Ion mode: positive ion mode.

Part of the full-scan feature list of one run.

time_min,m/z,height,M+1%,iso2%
0.14,143.964,3.5e1,-,-
0.26,118.943,3.7e1,-,-
0.26,102.015,3.6e1,-,-
0.31,145.934,3.7e1,-,-
0.39,143.964,4.2e1,-,-
0.41,118.945,4.9e1,-,-
0.47,117.936,4.1e1,-,-
0.49,186.960,4.6e1,-,-
0.56,128.955,6.6e1,-,-
0.56,143.962,4.3e1,-,-
0.58,145.933,4.0e1,-,-
0.61,158.003,6.5e1,-,-
0.61,117.939,3.4e1,-,-
0.62,117.936,3.6e1,-,-
0.68,112.114,5.8e1,-,-
0.70,129.142,5.6e1,-,-
0.70,255.942,5.5e1,-,-
0.71,184.964,1.1e2,-,-
0.71,100.027,7.7e1,-,-
0.71,129.026,5.5e1,-,-
0.71,284.928,3.4e1,-,-
0.72,151.038,1.6e2,-,-
0.72,382.925,1.5e2,-,-
0.72,268.949,1.5e2,-,-
0.72,125.990,1.5e2,-,-
0.72,426.891,1.4e2,-,-
0.72,384.920,1.3e2,-,-
0.72,202.975,1.3e2,18,-
0.72,312.919,1.1e2,-,-
0.72,183.967,1.0e2,-,-
0.72,410.921,1.0e2,-,-
0.72,383.924,1.0e2,-,-
0.72,385.914,8.7e1,-,-
0.72,398.901,7.6e1,-,-
0.72,270.948,7.5e1,-,-
0.72,123.044,7.3e1,-,-
0.72,654.846,7.3e1,-,-
0.72,442.874,7.2e1,-,-
0.72,540.871,6.9e1,-,-
0.72,411.917,6.9e1,-,-
0.72,269.949,6.7e1,-,-
0.72,239.970,6.7e1,-,-
0.72,428.889,6.7e1,-,-
0.72,222.914,5.8e1,-,-
0.72,525.893,5.5e1,-,-
0.72,296.941,5.5e1,-,-
0.72,313.916,5.4e1,-,-
0.72,110.268,5.1e1,-,-
0.72,267.930,4.8e1,-,-
0.72,657.845,4.8e1,-,-
0.72,399.905,4.5e1,-,-
0.72,328.896,4.4e1,-,-
0.72,115.991,4.0e1,-,-
0.72,671.822,3.7e1,-,-
0.72,658.849,3.5e1,-,-
0.72,298.938,3.5e1,-,-
0.72,116.989,3.4e1,-,-
0.73,201.977,1.3e2,-,-
0.73,214.918,8.6e1,-,-
0.73,149.956,6.7e1,-,-
0.73,105.006,6.6e1,-,-
0.73,542.866,5.8e1,-,-
0.73,152.040,3.9e1,-,-
0.74,130.021,4.0e1,-,-
0.74,151.954,3.9e1,-,-
0.79,291.854,1.0e2,-,-
0.79,929.471,1.0e2,-,-
0.79,1272.263,8.8e1,-,-
0.79,1020.396,8.3e1,-,-
0.79,840.524,1.2e2,-,-
0.83,857.527,1.1e2,-,-
0.84,184.075,1.5e2,-,-
0.84,544.728,9.6e1,-,-
0.84,240.869,9.4e1,-,-
0.84,312.825,6.2e1,-,-
0.85,104.359,1.0e2,-,-
0.85,104.404,5.2e1,-,-
0.85,298.992,4.1e1,-,-
0.86,214.061,1.5e2,-,-
0.87,219.030,7.0e1,-,-
0.88,301.041,4.2e1,-,-
0.89,605.001,5.9e1,-,-
0.89,213.071,3.8e1,-,-
0.90,302.031,7.4e1,-,-
0.90,191.104,1.1e2,-,-
0.91,228.054,4.0e1,-,-
0.92,1201.199,1.2e2,-,-
0.92,203.151,7.9e1,-,-
0.93,441.097,1.5e2,-,-
0.93,337.089,1.0e2,-,-
0.93,784.206,1.0e2,-,-
0.93,360.147,8.7e1,-,-
0.93,476.151,7.6e1,-,-
0.93,265.018,7.4e1,-,-
0.93,189.041,6.3e1,-,-
0.93,106.052,6.2e1,-,-
0.93,115.041,5.5e1,-,-
0.93,157.016,5.2e1,-,-
0.93,592.983,4.9e1,-,-
0.93,418.149,4.6e1,-,-
